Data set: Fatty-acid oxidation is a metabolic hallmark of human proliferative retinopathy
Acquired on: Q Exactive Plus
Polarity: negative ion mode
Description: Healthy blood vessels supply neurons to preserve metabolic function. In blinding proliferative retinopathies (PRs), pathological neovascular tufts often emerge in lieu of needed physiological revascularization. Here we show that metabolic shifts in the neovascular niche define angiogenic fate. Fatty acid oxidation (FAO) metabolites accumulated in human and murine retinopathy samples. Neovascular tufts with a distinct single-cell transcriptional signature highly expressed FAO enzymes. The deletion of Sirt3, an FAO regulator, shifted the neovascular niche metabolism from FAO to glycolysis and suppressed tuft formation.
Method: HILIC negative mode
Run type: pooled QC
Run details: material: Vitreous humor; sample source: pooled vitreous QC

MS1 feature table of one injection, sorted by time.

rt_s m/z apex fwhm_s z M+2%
282 212.065 2.8e5 5 - -
282 263.107 2.6e5 15 - -
283 194.053 7.8e5 28 - -
283 467.303 7.3e5 27 - -
283 220.065 4.6e5 22 - -
283 239.060 2.5e5 14 - -
283 306.150 2.1e5 21 - -
283 304.170 2.0e5 5 - -
283 447.276 1.6e5 2 - -
283 425.292 7.8e5 28 - -
283 257.047 7.2e5 29 - -
283 175.050 4.3e5 8 - -
283 599.382 3.3e5 28 - -
283 136.991 2.8e5 14 - -
283 391.239 2.7e5 14 - -
283 469.289 2.5e5 7 - -
283 265.075 2.0e5 3 - -
283 555.375 1.9e5 2 - -
283 143.108 1.7e5 4 - -
283 270.102 1.6e5 3 - -
283 438.276 1.6e5 2 - -
283 108.996 1.1e6 3 - -
283 408.284 6.3e5 27 - -
283 209.073 3.1e5 17 - -
283 207.059 1.7e5 3 - -
284 130.088 2.7e5 53 - -
284 195.058 2.1e5 11 - -
284 211.010 3.0e5 27 - -
284 299.063 2.7e5 21 - -
285 129.056 1.1e6 11 - -
285 76.970 8.8e5 7 - -
285 101.024 9.5e5 23 - -
285 309.084 2.1e5 10 - -
286 365.110 2.5e5 5 - -
286 142.999 2.4e5 2 - -
286 98.972 1.3e6 1 - -
286 71.014 2.5e5 4 - -
286 155.010 2.1e5 3 - -
286 214.079 1.8e5 9 - -
286 105.019 9.4e5 2 - -
286 514.303 7.1e5 6 - -
286 111.020 3.1e5 3 - -
286 311.071 2.4e5 3 - -
286 108.996 1.4e6 5 - -
286 129.056 1.4e6 2 - -
286 191.020 1.1e6 5 - -
286 193.036 8.2e5 4 - -
286 181.037 4.9e5 3 - -
286 488.288 4.1e5 6 - -
286 182.028 3.8e5 3 - -
286 227.076 2.6e5 6 - -
286 163.025 1.7e5 3 - -
287 145.014 1.2e6 2 - -
287 100.969 3.0e5 1 - -
287 274.060 2.9e5 5 - -
287 95.980 2.1e5 12 - -
287 85.029 1.8e5 3 - -
287 76.970 1.3e6 2 - -
287 247.041 8.2e5 6 1 -
287 287.043 7.7e5 4 - -
287 176.984 7.0e5 16 - -
287 246.981 4.1e5 4 - -
287 114.020 3.4e5 8 - -
287 122.022 2.8e5 6 - -
287 189.969 2.2e5 4 - -
287 267.072 1.8e5 3 - -
287 103.004 1.8e5 4 - -
287 181.010 1.2e6 35 - -
287 156.998 1.2e6 3 - -
287 105.019 1.1e6 3 - -
287 147.030 6.9e5 5 - -
287 97.976 4.8e5 3 1 82
287 178.945 7.9e5 2 - -
287 158.993 2.6e5 2 - -
287 234.026 1.8e5 3 - -
287 497.277 1.7e5 3 - -
288 145.014 1.1e6 3 - -
288 78.966 8.2e5 3 - -
288 175.953 7.0e5 3 1 58
288 190.965 6.8e5 2 - -
288 156.943 6.0e5 3 - -
288 110.992 5.8e5 3 - -
288 71.014 3.6e5 2 - -
288 212.067 2.4e5 5 - -
288 85.029 2.1e5 1 - -
288 234.921 2.0e5 3 - -
288 289.039 1.8e5 2 - -
288 116.929 1.7e5 2 - -
288 257.013 1.7e5 2 - -
288 135.030 1.6e6 3 1 -
288 76.970 1.1e6 2 - -
288 232.925 8.1e5 5 - -
288 255.017 7.8e5 4 - -
288 198.990 3.2e5 4 - -
288 249.038 3.2e5 5 - -
288 155.947 3.0e5 6 - -
288 204.971 2.1e5 4 - -
289 142.999 9.7e5 3 - -
289 71.014 4.3e5 2 - -
289 246.941 2.5e5 6 - -
289 129.019 1.1e6 1 - -
289 85.030 2.4e5 2 - -
289 277.057 1.7e5 5 - -
289 253.075 7.2e5 29 - -
289 154.999 3.7e5 3 - -
290 129.056 1.2e6 34 - -
290 168.963 7.0e5 102 - -
290 301.096 3.6e5 5 - -
290 365.110 2.5e5 6 - -
290 178.044 2.1e5 8 - -
290 416.271 5.1e5 10 - -
290 351.094 4.1e5 7 - -
290 383.120 2.1e5 5 - -
290 515.304 1.9e5 7 - -
290 116.027 3.0e5 8 - -
290 541.339 2.5e5 7 - -
290 295.068 1.6e5 2 - -
290 330.999 1.6e5 3 - -
291 76.970 1.0e6 4 - -
291 286.105 4.5e5 11 - -
291 315.112 1.8e5 4 - -
291 208.069 1.1e6 33 - -
291 141.012 7.3e5 6 - -
291 205.054 3.9e5 34 - -
291 451.308 2.8e5 8 - -
291 202.054 2.7e5 10 - -
291 553.338 2.1e5 6 - -
291 209.066 9.9e5 62 - -
291 200.989 9.8e5 25 - -
291 459.313 4.0e5 11 1 -
291 691.388 2.5e5 9 - -
291 233.047 2.1e5 7 - -
291 471.297 2.1e5 8 - -
291 526.346 1.7e5 9 - -
291 508.318 1.7e5 7 - -
291 494.302 1.0e6 21 - -
291 257.047 6.3e5 10 - -
291 192.070 6.2e5 10 - -
291 365.223 6.1e5 9 - -
291 272.089 3.4e5 10 - -
291 291.102 3.1e5 9 - -
291 209.073 2.9e5 19 - -
291 486.316 2.4e5 13 - -
291 261.128 2.0e5 7 - -
291 383.234 2.0e5 8 - -
291 551.359 2.0e5 8 - -
291 171.028 1.9e5 6 - -
291 461.292 1.8e5 7 - -
291 289.073 1.7e5 7 - -
291 287.098 1.7e5 10 - -
292 263.107 3.2e5 7 - -
292 123.012 2.0e5 10 - -
292 211.065 1.1e6 53 - -
292 174.059 4.1e5 9 - -
292 406.250 2.7e5 7 - -
292 235.065 2.0e5 8 - -
292 347.213 1.8e5 3 - -
292 442.271 1.7e5 6 - -
293 493.318 9.8e5 8 1 -
293 141.011 8.4e5 5 - -
293 497.313 8.1e5 8 1 -
293 449.292 8.0e5 8 1 -
293 299.117 4.1e5 20 - -
293 581.371 2.8e5 10 - -
293 635.361 2.5e5 9 - -
293 175.054 2.4e5 8 - -
293 661.376 1.8e5 2 - -
293 239.059 1.7e5 6 - -
293 171.139 1.6e5 2 - -
293 580.387 1.6e5 5 - -
293 390.255 7.7e5 10 - -
293 364.239 5.5e5 9 - -
293 463.308 4.3e5 8 - -
293 435.276 4.0e5 8 - -
293 117.001 3.8e5 30 - -
293 476.339 3.3e5 9 - -
293 480.287 2.9e5 8 1 -
293 617.350 2.2e5 8 - -
293 453.287 1.8e5 5 - -
293 527.323 1.7e5 4 - -
293 179.038 1.7e5 1 - -
293 119.017 1.8e6 20 - -
293 468.287 9.3e5 9 1 -
293 225.080 6.7e5 26 - -
293 160.912 6.6e5 9 - -
293 467.303 5.8e5 8 1 -
293 408.284 4.0e5 11 - -
293 492.286 2.8e5 11 1 -
293 450.276 2.5e5 6 - -
293 519.334 2.2e5 7 - -
293 539.323 2.1e5 10 - -
293 431.281 1.8e5 2 - -
293 211.010 3.2e5 12 - -
293 509.313 1.9e5 3 - -
294 238.994 1.8e5 8 - -
294 475.307 2.6e5 9 - -
294 420.266 2.4e5 7 - -
294 454.271 2.3e5 5 - -
294 414.255 2.3e5 8 - -
294 278.154 2.2e5 6 - -
294 373.011 1.7e5 4 - -
294 525.344 6.5e5 8 - -
294 273.082 2.1e5 1 - -
294 489.323 1.7e5 4 - -
294 99.006 1.7e6 3 - -
294 257.070 1.7e6 10 - -
294 512.331 9.6e5 22 1 -
294 175.051 5.0e5 10 - -
294 523.328 3.6e5 8 - -
294 481.318 3.3e5 8 - -
294 235.112 2.8e5 9 - -
294 538.346 2.3e5 8 - -
294 432.265 2.2e5 10 - -
294 391.239 2.0e5 7 - -
294 450.323 1.8e5 4 - -
295 158.912 7.6e5 9 - -
295 306.027 2.3e5 3 - -
295 306.149 2.3e5 5 - -
295 71.014 4.9e5 2 - -
295 195.058 2.3e5 3 - -
295 482.302 1.9e5 5 - -
295 129.019 1.0e6 3 - -
295 175.037 3.3e5 3 - -
296 554.372 3.7e5 20 - -
296 141.003 1.9e5 2 - -
296 116.037 1.6e5 3 - -
296 102.020 7.1e5 2 - -
296 212.086 2.9e5 3 - -
296 212.067 2.6e5 3 - -
296 208.073 1.8e6 31 - -
296 157.033 3.4e5 11 - -
296 158.989 2.8e5 72 - -
296 495.304 2.3e5 7 - -
296 141.029 2.3e5 1 - -
296 320.998 2.1e5 9 - -
296 214.079 1.9e5 2 - -
297 246.995 1.7e5 2 - -
298 141.012 8.3e5 11 - -
298 154.948 1.8e6 2 - -
298 175.035 7.5e5 6 - -
298 212.065 3.7e5 30 - -
298 199.171 1.8e5 6 - -
298 222.999 2.9e5 8 - -
298 73.029 2.3e5 13 - -
298 85.030 6.5e5 3 - -
298 118.015 2.4e5 8 - -
299 99.009 1.9e6 8 1 -
299 142.999 1.5e6 4 1 -
299 128.005 2.7e5 13 - -
299 76.970 8.0e5 2 - -
299 112.988 1.2e6 9 - -
299 257.028 6.7e5 6 - -
299 83.014 4.1e5 5 - -
299 361.013 2.1e5 4 - -
299 130.015 2.0e5 2 - -
299 609.332 1.9e5 4 1 -
300 71.014 9.4e5 5 - -
300 369.086 5.6e5 7 1 -
300 111.009 9.1e5 9 - -
300 85.029 6.7e5 2 - -
300 197.007 1.8e5 7 - -
300 142.999 1.6e6 4 - -
300 205.036 8.1e5 8 - -
300 127.003 3.2e5 11 - -
300 191.039 2.8e5 10 - -
300 383.102 2.1e5 5 - -
300 147.030 1.1e6 7 - -
300 113.024 5.9e5 5 - -
300 253.002 2.4e5 4 - -
301 102.020 1.4e6 5 - -
301 174.017 1.1e6 11 - -
301 72.993 1.6e5 3 - -
301 233.030 3.2e5 9 - -
301 273.082 1.7e5 2 - -
301 226.013 1.6e5 4 - -
301 222.976 1.6e5 8 - -
302 108.996 1.1e6 1 - -
302 157.994 1.8e5 9 - -
302 83.014 3.2e5 3 - -
302 617.350 1.8e5 4 - -
303 108.996 1.3e6 1 - -
303 147.030 9.0e5 4 - -
303 151.026 2.2e5 2 - -
303 76.970 1.1e6 4 - -
303 186.041 2.8e5 14 1 -
303 141.029 2.6e5 3 - -
303 159.114 1.8e5 1 - -
304 141.013 5.8e5 3 - -
304 151.026 2.9e5 5 - -
304 141.003 1.9e5 2 - -
304 96.976 1.8e6 5 - -
304 141.011 6.4e5 10 - -
304 142.999 1.1e6 8 - -
304 121.030 5.3e5 69 - -
304 383.121 2.3e5 15 - -
304 691.388 2.2e5 4 - -
305 156.013 1.3e6 285 - -
305 76.970 1.1e6 1 - -
305 175.051 5.1e5 18 - -
305 142.975 2.8e5 50 - -
305 309.083 2.4e5 10 - -
305 83.014 2.2e5 4 - -
305 263.107 2.1e5 3 - -
305 195.058 1.8e5 12 - -
305 114.020 1.7e5 12 - -
305 334.144 2.4e5 3 - -
305 199.171 1.6e5 5 - -
305 365.110 1.9e5 14 - -
305 179.056 1.6e5 3 - -
305 108.996 1.5e6 7 - -
305 141.029 2.7e5 2 - -
305 141.027 1.7e5 5 - -
306 85.029 2.6e5 1 - -
306 193.036 1.1e6 6 - -
306 175.052 4.1e5 1 - -
306 539.323 3.1e5 17 - -
306 191.020 5.9e5 31 - -
306 175.035 4.2e5 5 - -
306 212.084 2.8e5 8 - -
306 131.035 1.9e5 1 - -
306 135.030 9.5e5 4 - -
307 105.019 1.5e6 4 - -
307 129.019 8.9e5 3 - -
307 214.082 2.2e5 9 - -
307 85.029 2.1e5 1 - -
307 212.067 2.6e5 3 - -
307 145.014 5.0e5 5 - -
308 105.019 1.7e6 1 - -
308 119.017 1.4e6 1 - -
308 85.029 2.1e5 2 - -
308 98.972 1.4e6 4 - -
308 488.288 3.3e5 17 - -
308 202.054 2.3e5 18 - -
309 495.305 1.9e5 2 - -
309 76.970 1.3e6 4 - -
309 116.027 2.0e5 13 - -
309 156.997 5.5e5 6 - -
310 98.972 1.6e6 1 - -
310 165.041 2.0e5 7 - -
310 119.017 1.5e6 9 - -
310 129.019 7.3e5 3 - -
310 175.037 3.7e5 7 - -
310 135.030 1.4e6 4 - -
310 187.973 6.9e5 93 - -
311 141.012 4.6e5 6 - -
311 487.284 1.7e5 11 - -
311 98.972 1.9e6 2 - -
311 135.030 1.5e6 1 - -
311 249.038 2.3e5 29 - -
312 108.996 1.5e6 3 - -
312 115.040 6.3e5 39 - -
312 235.065 1.6e5 8 - -
312 285.047 1.9e6 301 - -
312 287.043 5.2e5 19 - -
312 286.047 2.0e5 10 - -
312 511.274 1.6e5 2 - -
312 255.017 5.8e5 16 - -
312 175.953 5.1e5 17 - -
312 471.261 2.8e5 6 - -
312 97.976 2.5e5 15 - -
312 227.076 2.3e5 5 - -
313 120.425 2.0e5 59 - -
313 213.074 2.0e5 3 - -
313 76.970 1.3e6 4 - -
313 176.949 9.8e5 11 - -
313 110.992 3.0e5 15 - -
313 122.022 1.8e5 35 - -
314 129.019 7.7e5 2 - -
314 246.981 1.6e5 11 - -
314 188.970 1.4e6 20 - -
314 145.014 4.7e5 9 - -
314 267.036 3.2e5 20 - -
314 189.969 1.8e5 6 - -
314 99.006 2.0e6 2 - -
314 135.030 1.6e6 7 - -
314 156.997 6.8e5 15 - -
314 247.041 5.9e5 48 - -
314 78.966 4.7e5 7 - -
314 71.014 4.5e5 4 - -
314 198.990 2.3e5 15 - -
314 476.292 1.9e5 17 - -
314 489.285 1.8e5 2 - -
314 530.298 1.8e5 12 - -
314 190.966 1.7e5 6 - -
315 141.012 5.0e5 9 - -
315 167.378 2.0e5 14 - -
315 142.999 1.3e6 6 - -
316 99.972 1.6e5 7 - -
316 175.054 1.6e5 8 - -
316 238.994 2.0e5 3 - -
317 146.046 2.5e5 5 - -
317 90.986 2.5e5 37 - -
317 108.996 1.5e6 6 - -
317 142.999 1.2e6 1 - -
317 113.022 9.0e5 4 - -
318 196.995 9.6e5 196 - -
318 515.305 3.2e5 17 1 -
319 71.014 4.4e5 3 - -
319 99.007 1.7e6 5 - -
320 76.970 1.4e6 6 - -
